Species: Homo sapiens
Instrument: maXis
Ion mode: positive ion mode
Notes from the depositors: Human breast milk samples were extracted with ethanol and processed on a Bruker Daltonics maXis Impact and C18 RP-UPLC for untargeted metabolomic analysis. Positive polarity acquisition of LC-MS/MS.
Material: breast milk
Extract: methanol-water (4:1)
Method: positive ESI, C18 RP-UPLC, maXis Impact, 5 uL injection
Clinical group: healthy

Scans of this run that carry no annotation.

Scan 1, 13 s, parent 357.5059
247.0485=1000;
265.0602=747;
245.0501=668;
246.0533=425;
205.0396=386;
263.0599=368;
307.0731=317;
185.0291=279;
264.0612=250;
187.0276=242;
349.0809=232;
173.0305=221;
189.0422=211;
204.0419=207;
197.0307=204;
187.0457=192;
229.0392=176;
184.0507=174;
306.0703=170;
305.0717=154;
217.0404=144;
272.0639=144;
287.0571=141;
199.0265=140;
174.0303=131;
163.0282=128;
203.0434=121;
193.0514=119

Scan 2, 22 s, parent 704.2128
365.1055=1000;
362.0962=345;
163.0602=126;
366.1086=69;
353.0907=62;
325.1115=46;
145.0490=39;
363.0990=33;
272.0664=28;
281.0697=23;
343.1230=20;
127.0383=15;
164.0626=11

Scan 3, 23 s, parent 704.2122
365.1050=1000;
362.0960=348;
163.0602=127;
366.1104=69;
325.1124=48;
353.0911=42;
145.0491=38;
363.0992=29;
281.0704=26;
272.0663=24;
343.1251=18;
127.0390=14;
200.0418=13;
321.0489=11;
263.0589=10

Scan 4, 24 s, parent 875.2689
362.0964=1000;
533.1535=111;
363.0986=84;
533.6564=56;
353.0887=39;
281.0688=24;
534.1629=20;
272.0660=11;
364.1017=11

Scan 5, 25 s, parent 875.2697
362.0966=1000;
533.1529=133;
363.0987=84;
353.0897=82;
533.6555=72;
534.1615=28;
272.0651=21;
281.0684=17

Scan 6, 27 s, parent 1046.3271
362.0964=1000;
533.1529=401;
365.1056=151;
533.6566=131;
325.1142=69;
534.1567=67;
363.1011=64;
364.0963=40;
163.0611=36;
343.1228=33;
360.1531=31;
534.6539=23;
366.1017=22;
535.1549=15;
145.0470=14;
326.1173=12;
704.7235=12

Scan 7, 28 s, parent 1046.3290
362.0980=1000;
533.1545=473;
533.6583=227;
365.1041=165;
325.1124=81;
363.1012=78;
163.0610=65;
534.1537=59;
343.1260=35;
326.1250=24;
364.0977=24;
366.1051=22;
534.6686=16;
704.2089=15;
360.1464=12;
535.1594=12

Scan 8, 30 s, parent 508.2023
120.0802=1000;
166.0872=811;
365.1052=169;
145.0491=84;
131.0503=80;
167.0948=61;
149.0630=38;
163.0563=37;
121.0830=35;
85.0284=33;
279.0433=33;
103.0535=24;
127.0626=23;
198.9672=22;
471.0379=21;
281.0349=21;
343.0093=19;
345.0030=18;
411.1050=18

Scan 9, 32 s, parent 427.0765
279.0375=1000;
261.0295=553;
170.9958=341;
237.0289=332;
158.9933=168;
297.0504=165;
182.9952=155;
182.0327=146;
262.0283=135;
185.0107=119;
152.9827=104;
280.0463=102;
140.9867=97;
192.0048=90;
203.0308=90;
128.9862=84;
177.0020=75;
166.9773=74;
271.2445=73;
214.0043=72;
240.0260=71;
162.0498=64;
181.9942=62;
201.0065=62;
321.0508=62;
150.9903=62;
189.0109=62;
219.0172=62

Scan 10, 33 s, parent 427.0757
279.0413=1000;
261.0290=365;
170.9952=201;
207.0225=129;
189.0052=124;
237.0314=116;
158.9975=111;
280.0454=101;
203.0234=94;
191.0386=85;
213.0118=82;
321.0511=82;
262.0320=73;
302.9648=69;
231.0141=67;
182.0387=63;
182.9947=61;
99.0466=60;
143.0236=56;
201.0063=56;
179.0036=54;
158.0235=53;
219.0364=52;
249.0249=49;
142.9990=46;
192.0578=44;
196.0189=44;
310.0176=44

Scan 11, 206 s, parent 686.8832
230.1136=1000;
211.1441=581;
183.1490=506;
119.0828=502;
572.3272=497;
195.0762=431;
365.2065=401;
252.1081=388;
282.1847=387;
413.7393=358;
365.7051=224;
202.1217=218;
379.1705=212;
414.7342=209;
448.2322=198;
615.3569=193;
178.0508=173;
471.2642=168;
573.3312=164;
298.1793=149;
658.3626=140;
270.1172=135;
474.2471=135;
616.3090=133;
140.0723=126;
514.2927=123;
212.0988=121;
456.2784=114

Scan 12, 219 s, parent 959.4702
286.1778=1000;
183.1515=269;
211.1462=190;
287.1780=182;
385.2408=99;
690.9787=80;
825.8780=79;
107.9673=74;
213.1075=71;
649.6281=65;
859.3969=63;
729.3625=61;
189.1209=56;
284.2060=56;
780.8477=56;
190.1314=55;
893.0527=52;
663.9478=49;
614.6255=48;
160.1316=47;
555.7747=46;
578.5240=46;
888.6648=45;
781.2742=45;
782.3405=45;
212.1392=44;
211.2065=42;
858.4114=42

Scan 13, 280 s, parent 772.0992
229.1535=1000;
226.1198=420;
110.0738=212;
183.1517=200;
120.0820=168;
750.4026=133;
217.0959=127;
339.2097=121;
198.1255=111;
443.7314=96;
607.3136=96;
615.3328=96;
230.1538=92;
242.1508=92;
235.1111=91;
251.1493=90;
313.2276=90;
668.3994=89;
330.1640=88;
341.1453=83;
481.3403=82;
637.9538=81;
374.1759=81;
410.2083=79;
488.2118=79;
600.1825=78;
263.0961=77;
433.2203=76

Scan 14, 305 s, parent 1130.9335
226.1196=1000;
183.1500=495;
211.1435=383;
436.2576=360;
339.2016=311;
624.3741=275;
323.1701=271;
453.2474=254;
697.3669=224;
327.1712=209;
511.2813=206;
1043.5688=185;
227.1236=178;
309.1513=164;
325.1848=162;
226.1523=150;
598.3041=149;
198.1234=148;
354.1771=143;
572.3260=138;
260.1057=126;
110.0743=126;
1060.6156=115;
257.1257=114;
601.2938=113;
784.9437=113;
947.5342=111;
1078.6027=111

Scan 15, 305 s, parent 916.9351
226.1173=1000;
183.1507=459;
211.1436=450;
323.1716=405;
198.1237=332;
624.3718=323;
697.3682=260;
354.1767=257;
110.0719=253;
640.3706=240;
261.1212=236;
115.0852=235;
327.1647=221;
169.1314=204;
453.2490=186;
598.2913=167;
470.2466=162;
339.2025=161;
325.1915=160;
641.3822=151;
753.4463=148;
243.1443=145;
217.1313=145;
436.2569=143;
555.3206=142;
233.1273=140;
226.1562=137;
305.1660=136

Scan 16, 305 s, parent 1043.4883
226.1208=1000;
183.1481=581;
211.1447=437;
436.2507=369;
115.0859=302;
624.3731=298;
323.1715=264;
598.3048=260;
184.1508=239;
453.2538=222;
198.1210=211;
339.2053=206;
226.1531=190;
396.2317=190;
233.1306=186;
354.1819=186;
356.1958=183;
309.1530=175;
412.2572=169;
366.1391=160;
268.1698=158;
452.2127=158;
294.1819=152;
227.1202=146;
338.1896=144;
243.1477=143;
260.1070=139;
863.4733=138

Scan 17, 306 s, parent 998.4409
226.1200=1000;
183.1475=441;
211.1469=391;
436.2571=342;
226.1546=326;
198.1249=323;
598.3049=285;
245.1307=273;
323.1807=252;
197.1300=233;
448.2303=226;
169.1418=191;
578.2896=176;
425.2540=175;
397.2128=172;
367.2369=164;
552.3168=160;
360.1891=159;
324.2269=157;
572.3229=156;
340.1704=154;
233.1248=152;
410.2343=150;
444.2422=149;
698.3669=147;
415.2563=146;
228.1333=145;
159.0914=144

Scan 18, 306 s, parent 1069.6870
226.1187=1000;
183.1494=478;
211.1439=377;
323.1732=342;
436.2541=279;
862.4799=201;
697.3750=193;
640.3743=187;
453.2450=183;
212.1443=179;
598.3010=178;
511.2870=177;
624.3755=174;
198.1223=161;
437.2593=160;
169.1326=153;
388.1717=153;
227.1212=152;
325.1837=150;
905.4886=150;
110.0722=148;
354.1736=145;
873.5534=145;
408.2577=145;
327.1668=134;
640.8869=131;
583.8380=128;
129.1025=126

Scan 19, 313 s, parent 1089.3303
226.1192=1000;
381.2126=747;
183.1489=594;
286.1415=487;
268.1287=482;
399.2210=422;
211.1423=415;
354.1738=349;
511.2866=341;
436.2581=314;
624.3738=255;
198.1223=245;
697.3749=245;
453.2465=235;
282.1839=224;
598.3052=188;
448.2338=185;
323.1741=183;
371.2312=179;
205.1165=173;
946.5411=164;
339.1973=159;
280.1691=156;
408.2516=156;
309.1608=148;
1059.6200=144;
507.2241=141;
226.1543=140

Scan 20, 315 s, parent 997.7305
226.1184=1000;
183.1477=702;
211.1425=460;
286.1415=337;
399.2239=324;
323.1751=319;
624.3738=315;
268.1279=295;
371.2337=250;
354.1767=211;
257.1203=192;
507.2267=185;
381.2101=183;
250.1242=180;
470.2435=170;
598.2955=166;
327.1713=163;
354.2187=160;
511.2829=158;
226.1519=151;
420.2285=146;
909.8221=145;
328.1626=144;
243.1483=143;
410.2425=142;
812.4402=142;
470.2076=140;
408.2303=139

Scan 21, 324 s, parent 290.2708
242.2484=1000;
88.0777=243;
290.2692=177;
243.2514=137;
272.2611=114;
118.0847=77;
210.2219=59;
237.1067=52;
161.1002=51;
195.9913=49;
171.0147=48;
233.0685=48;
134.0333=47;
96.0056=44;
98.9749=44;
253.0033=43;
95.0833=43;
257.1196=42;
196.0350=41;
273.1391=41;
174.8922=39;
248.9745=39;
116.9505=38;
167.0211=38

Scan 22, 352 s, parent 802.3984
337.2730=1000;
220.0392=326;
338.2780=301;
556.3046=56;
430.1190=41;
586.3186=41;
250.0472=32;
153.0972=32;
286.0638=32;
544.9915=31;
604.3257=29;
337.3430=28;
783.0528=28;
151.1490=25;
426.5126=25;
350.1385=25;
81.0751=25;
557.3126=25;
454.0397=25;
242.9902=24;
268.0504=24;
579.8041=23;
297.0438=23;
568.3118=23;
163.1460=23;
513.4685=23;
448.1132=21;
766.3792=20

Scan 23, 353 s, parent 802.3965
337.2730=1000;
220.0370=249;
338.2794=138;
556.3074=98;
268.0610=74;
250.0484=62;
448.1242=59;
339.2698=45;
106.0661=44;
762.9196=44;
767.3745=44;
171.0834=43;
184.0683=41;
119.0877=40;
517.6864=35;
188.0964=35;
353.1928=34;
202.0089=33;
691.9587=33;
715.0776=33;
604.3195=33;
690.4099=32;
95.0842=31;
562.1744=31;
113.0987=30;
272.1673=30;
320.9280=30;
784.3902=30

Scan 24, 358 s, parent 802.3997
337.2747=1000;
556.3044=695;
557.3052=283;
338.2734=275;
538.2906=208;
152.0699=186;
220.0384=177;
586.3123=125;
140.0685=106;
604.3194=106;
558.3116=105;
206.0994=101;
766.3760=74;
478.2902=54;
355.2136=52;
539.2921=51;
460.2764=50;
587.3105=50;
106.0669=50;
605.3201=49;
324.0807=47;
189.0934=46;
250.0479=46;
802.3954=43;
555.0136=41;
540.2927=41;
269.0145=39;
136.0745=38

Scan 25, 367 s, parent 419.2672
265.1321=1000;
247.1215=648;
211.1005=154;
229.1138=141;
283.1442=127;
266.1356=76;
248.1240=66;
401.2577=35;
230.1142=28;
212.1034=25;
419.2670=23;
267.1340=23;
247.1684=17;
265.0875=14;
233.0995=14;
149.0091=13;
211.1340=12;
217.1161=10

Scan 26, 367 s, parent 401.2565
265.1331=1000;
247.1224=561;
229.1129=154;
266.1380=105;
283.1432=105;
211.1001=88;
249.1556=61;
248.1235=31;
212.9752=24;
247.0769=23;
169.0117=20;
231.1414=18;
246.9974=18;
221.0178=16;
242.9709=16;
265.0929=16;
248.9963=15;
208.9416=15;
257.1549=14;
385.2782=14;
211.2574=13;
188.0240=13;
212.1041=13;
219.0196=13;
213.0805=13;
311.0193=12;
343.1848=12;
287.1835=12

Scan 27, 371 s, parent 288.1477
265.1325=1000;
247.1207=870;
211.0964=139;
229.1134=125;
266.1374=103;
146.9731=91;
265.2239=83;
249.1504=78;
115.9789=75;
170.9872=72;
230.1171=71;
110.9799=70;
244.1402=70;
208.9751=68;
137.0703=67;
282.1036=65;
132.9915=60;
95.0897=59;
243.2473=59;
255.7320=57;
231.1129=55;
173.0481=55;
261.1078=55;
281.0973=55;
247.2316=53

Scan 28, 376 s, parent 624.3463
622.0298=1000;
540.0056=118;
558.0140=51;
477.9937=46;
541.0104=43;
393.9680=29;
455.9815=22;
415.9756=22;
331.9538=20;
274.9418=17;
413.9776=16;
269.9356=16;
289.9427=16;
337.2756=16;
338.2819=15;
475.9884=15;
476.9972=12;
351.9564=12;
329.9601=12;
494.0001=11;
291.9499=10;
457.9814=10

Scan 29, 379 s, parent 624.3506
622.0274=1000;
540.0074=129;
337.2767=70;
477.9870=51;
558.0161=40;
455.9896=38;
475.9944=35;
570.3146=33;
331.9498=31;
338.2744=31;
393.9675=25;
269.9369=23;
413.9796=22;
172.0981=22;
234.0527=18;
289.9433=17;
541.0097=17;
351.9570=15;
552.2983=14;
267.9447=14;
154.0861=14;
478.9926=14;
415.9699=13;
559.0145=12;
274.9357=12;
349.9576=11;
204.9718=10;
354.9405=10

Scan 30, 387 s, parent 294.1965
275.1517=1000;
167.0231=393;
149.0118=366;
131.0012=353;
239.1344=334;
257.1436=271;
223.0523=180;
276.1539=167;
98.9755=93;
273.1435=92;
258.1457=91;
109.1025=78;
112.0277=69;
283.1551=69;
155.0101=63;
83.0840=61;
153.0326=53;
116.9831=52;
99.0432=52;
140.0050=50;
135.9679=49;
149.0531=49;
257.2118=49;
171.0192=48;
219.1796=46;
185.0336=43;
225.0386=43;
217.0909=41

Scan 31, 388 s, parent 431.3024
349.1876=1000;
275.1520=823;
223.0487=699;
331.1769=685;
167.0217=575;
131.0010=425;
203.1095=388;
257.1417=363;
293.1663=279;
149.0117=252;
239.1317=202;
112.0263=193;
332.1830=171;
313.1680=131;
276.1546=122;
121.0305=110;
257.2056=105;
294.1919=105;
183.1768=104;
95.0871=91;
225.0571=82;
137.0119=77;
327.1776=77;
405.2115=76;
169.0175=75;
239.1749=63;
279.1438=63;
312.1649=63

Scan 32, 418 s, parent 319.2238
275.1522=1000;
319.2209=554;
293.1626=538;
276.1534=494;
257.1405=238;
294.1653=168;
240.1384=99;
279.1750=96;
295.1765=94;
277.1576=90;
153.0155=77;
258.1429=72;
239.1323=69;
110.1056=61;
283.9118=60;
98.9900=58;
116.0018=58;
163.0329=56;
162.0013=55;
160.9909=50;
163.0081=50;
117.0687=49;
147.1142=49;
207.0142=49;
269.1077=49;
179.0042=49;
261.9675=49;
172.9514=48

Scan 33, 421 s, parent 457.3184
275.1527=1000;
293.1643=504;
257.1425=302;
239.1285=162;
276.1579=159;
277.1820=106;
294.1642=89;
277.1543=43;
258.1517=36;
259.1612=34;
311.1722=29;
142.0876=26;
225.1250=24;
240.1371=22;
229.0364=21;
295.1720=21;
77.0452=20;
265.7886=20;
423.1143=20;
354.1985=20;
291.2047=19;
455.3263=18;
136.9172=18;
313.1806=17;
318.1113=17;
284.2420=17;
371.2076=17;
247.0875=16

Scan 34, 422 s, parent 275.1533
275.1519=1000;
257.1400=199;
239.1328=154;
258.1446=46;
84.9599=43;
97.9670=27;
189.1619=27;
257.2065=26;
259.1727=24;
240.1300=21;
176.0800=21;
201.1041=19;
163.0814=19;
187.0330=19;
231.0804=18;
259.1207=18;
236.8160=17;
151.0286=16;
194.0779=16;
205.0750=16

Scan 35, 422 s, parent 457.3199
275.1535=1000;
293.1624=581;
257.1444=306;
239.1330=246;
276.1555=139;
294.1646=109;
277.1875=86;
258.1488=53;
311.1728=36;
142.0155=25;
273.1330=23;
404.8427=21;
399.1210=20;
277.1532=20;
312.1779=20;
240.1413=20;
307.1802=20;
276.1936=19;
353.2058=19;
392.1873=19;
281.7687=19;
156.0994=17;
307.0229=17;
411.2611=17;
403.0293=17;
356.9954=16;
164.0247=16;
279.1429=16

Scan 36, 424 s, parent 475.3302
275.1537=1000;
293.1625=514;
257.1386=207;
276.1596=156;
239.1305=101;
311.1784=88;
294.1642=83;
457.3168=63;
278.1523=43;
379.9269=42;
389.0028=41;
425.0283=41;
351.0360=40;
339.0150=40;
258.1429=39;
257.1890=34;
278.1831=34;
325.0451=34;
344.8838=34;
257.2096=33;
300.0830=33;
277.1881=33;
298.8646=33;
292.8600=32;
293.9027=32

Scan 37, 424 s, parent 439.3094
275.1512=1000;
293.1640=354;
257.1432=251;
276.1546=144;
239.1307=113;
353.2091=78;
335.1956=78;
277.1561=64;
258.1422=63;
277.0989=62;
275.2099=61;
311.1833=60;
294.1671=55;
117.0879=54;
383.2948=54;
278.1500=52;
262.9382=48;
337.1682=47;
220.1753=42;
298.1591=42;
173.0077=41;
183.0647=41;
367.2374=40;
310.0880=40

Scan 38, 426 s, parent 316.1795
275.1523=1000;
293.1590=485;
257.1408=198;
149.0634=161;
79.0558=100;
294.1659=98;
203.0545=77;
277.1931=77;
276.1573=77;
261.0981=76;
279.2342=72;
311.1801=72;
107.9556=71;
115.0562=71;
90.9393=70;
240.1417=69;
275.3409=69;
101.9453=67;
291.1281=67;
167.0186=66;
141.1226=65;
248.9676=65;
135.1124=63;
313.1338=62;
239.1286=59;
136.1190=58;
155.0204=58;
256.0989=56

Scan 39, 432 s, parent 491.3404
301.1689=1000;
283.1573=433;
303.1823=237;
265.1483=131;
284.1591=117;
325.2446=106;
302.1672=54;
236.0315=51;
275.1628=46;
109.0988=44;
295.1152=44;
299.1544=44;
147.1158=41;
217.0856=41;
419.1251=41;
128.9822=41;
275.1141=40

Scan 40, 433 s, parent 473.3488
303.1852=1000;
223.0490=792;
359.2086=748;
377.2199=584;
217.1270=477;
322.2241=469;
167.0226=387;
112.0271=350;
285.1759=285;
285.2422=281;
149.0117=237;
322.7265=177;
321.1936=172;
267.1649=163;
131.0018=157;
304.1898=127;
360.2176=111;
224.0527=105;
211.2091=91;
241.0605=81;
185.0314=81;
286.1808=78;
339.2041=75;
341.2016=67;
95.0857=64;
378.2226=58;
323.2206=56;
219.1179=51

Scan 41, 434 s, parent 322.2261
303.1850=1000;
167.0211=359;
304.1889=305;
285.1752=271;
130.9996=208;
223.0468=207;
149.0129=200;
267.1634=178;
112.0282=122;
268.1635=75;
168.0291=74;
285.2423=73;
286.1823=55;
301.1716=53;
211.2086=42;
109.1076=41;
177.0499=39;
307.1977=35;
224.0547=35;
265.1404=35;
215.0555=34;
268.1124=32;
116.9867=31;
223.0998=30;
98.9752=30;
119.0028=30;
283.1627=30;
93.0695=30

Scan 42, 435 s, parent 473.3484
303.1864=1000;
322.2242=855;
223.0495=798;
359.2090=741;
167.0227=612;
377.2185=459;
285.1709=429;
473.3447=362;
217.1323=331;
267.1633=330;
131.0010=273;
112.0271=216;
304.1880=192;
149.0134=186;
322.7293=183;
321.1959=176;
360.2135=174;
285.2462=125;
339.2108=113;
95.0860=104;
378.2162=95;
323.2242=94;
224.0547=83;
121.0359=82;
211.2034=70;
286.1811=62;
111.1149=59;
365.2029=58

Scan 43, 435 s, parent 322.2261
303.1843=1000;
223.0492=389;
149.0110=350;
167.0229=333;
131.0011=173;
304.1843=142;
285.1710=140;
268.1662=120;
285.2404=110;
267.1594=91;
95.0877=80;
109.1021=78;
286.1545=71;
112.0242=70;
168.0295=61;
149.0384=60;
126.9834=58;
185.0341=57;
211.2149=56;
105.0682=56;
217.0751=56;
305.1365=56;
230.9967=55;
174.9964=52;
207.0493=51;
301.1667=51;
175.0361=48;
115.0077=47

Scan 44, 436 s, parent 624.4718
325.2350=1000;
622.0284=963;
540.0065=147;
322.2244=130;
326.2393=130;
217.1271=56;
477.9868=52;
322.7261=45;
393.9737=42;
475.9913=39;
223.0469=37;
558.0146=32;
303.1830=32;
321.2366=26;
455.9830=26;
377.2182=22;
323.2502=22;
226.1343=21;
541.0142=20;
415.9783=18;
351.9672=18;
341.2026=16;
333.9507=16;
323.2293=16;
292.9173=16;
331.9549=15;
211.2064=15;
413.9762=14

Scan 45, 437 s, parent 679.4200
303.1837=1000;
359.2063=357;
321.1985=297;
285.1694=248;
341.2053=165;
569.4020=135;
570.4075=132;
377.2232=110;
375.2535=100;
376.2582=89;
304.1971=87;
342.1978=81;
677.3760=80;
339.2043=79;
395.1926=79;
551.4022=76;
588.4263=73;
433.2441=71;
193.0885=69;
301.0266=69;
378.1940=69;
567.2769=67;
321.2444=65;
531.1711=65;
199.0012=62;
252.7987=60;
370.4573=60;
286.1847=58

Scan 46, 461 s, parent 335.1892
335.1887=1000;
317.1798=664;
174.9890=190;
130.9993=146;
318.1888=128;
170.9935=114;
140.9856=114;
128.9853=106;
167.0017=105;
178.9835=100;
161.0108=98;
181.0163=94;
150.9899=93;
211.0058=89;
146.9900=88;
142.9782=86;
185.0099=85;
189.0040=84;
158.9951=80;
225.0524=74;
331.1418=71;
155.0007=69;
165.0060=69;
203.0039=68;
279.0988=68;
172.9900=67;
153.9954=65;
333.1613=65

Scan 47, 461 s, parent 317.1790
317.1802=1000;
297.1393=109;
295.1208=97;
199.0640=80;
187.0243=75;
110.9741=72;
235.0947=70;
273.1459=69;
145.1011=69;
240.0917=63;
227.1154=62;
179.0315=62;
309.1432=61;
203.0663=60;
228.0663=60;
103.0574=59;
173.0456=59;
302.2487=59;
197.0464=58;
177.0520=57;
257.1080=57;
145.0756=55;
245.1076=55;
283.1270=54;
213.1002=53;
284.1308=52;
155.0371=52;
219.0458=52

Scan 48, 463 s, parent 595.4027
335.1883=1000;
317.1778=786;
336.1935=175;
318.1825=129;
301.1994=42;
319.1584=24;
319.2104=23;
335.2484=21;
317.3348=18;
353.1977=15;
354.2017=13;
335.1506=12

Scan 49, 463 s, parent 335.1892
335.1923=1000;
317.1808=476;
318.1843=235;
189.0047=223;
128.9866=160;
165.0009=146;
178.9810=123;
170.9922=113;
281.0969=93;
184.9846=86;
331.1354=85;
172.9930=81;
105.0703=81;
158.9753=78;
149.0101=76;
205.0179=73;
203.0270=73;
211.0025=71;
209.0091=65;
225.0393=65;
158.9949=64;
157.9986=63;
255.0732=63;
235.0707=63;
116.9847=62;
333.1604=62;
167.0028=60;
187.0081=60

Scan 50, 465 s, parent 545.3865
335.1881=1000;
317.1780=728;
336.1952=247;
318.1861=110;
353.1912=48;
337.2020=36;
324.0338=29;
184.8536=27;
365.1045=23;
206.0807=23;
181.1599=21;
313.1671=21;
259.1247=21;
185.0560=20;
131.9875=19;
115.9541=19;
499.1731=19;
336.0179=17;
260.0863=17;
189.0043=17;
353.1543=17;
196.0135=17;
339.8341=17;
387.0155=17;
429.2262=16

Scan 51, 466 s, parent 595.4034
335.1915=1000;
317.1786=620;
336.1915=148;
318.1848=137;
353.1983=62;
301.2015=44;
319.1742=43;
319.1537=40;
337.1947=33;
80.9637=29;
165.0060=29;
317.2221=29;
308.9179=28;
335.1422=28;
232.0565=27;
261.7519=27;
377.2294=26;
357.0812=25;
354.2066=25;
324.1911=25;
219.0507=24;
325.1594=24;
331.2221=24;
447.0973=24;
318.2599=22;
284.1323=22;
320.6830=21;
558.9882=21
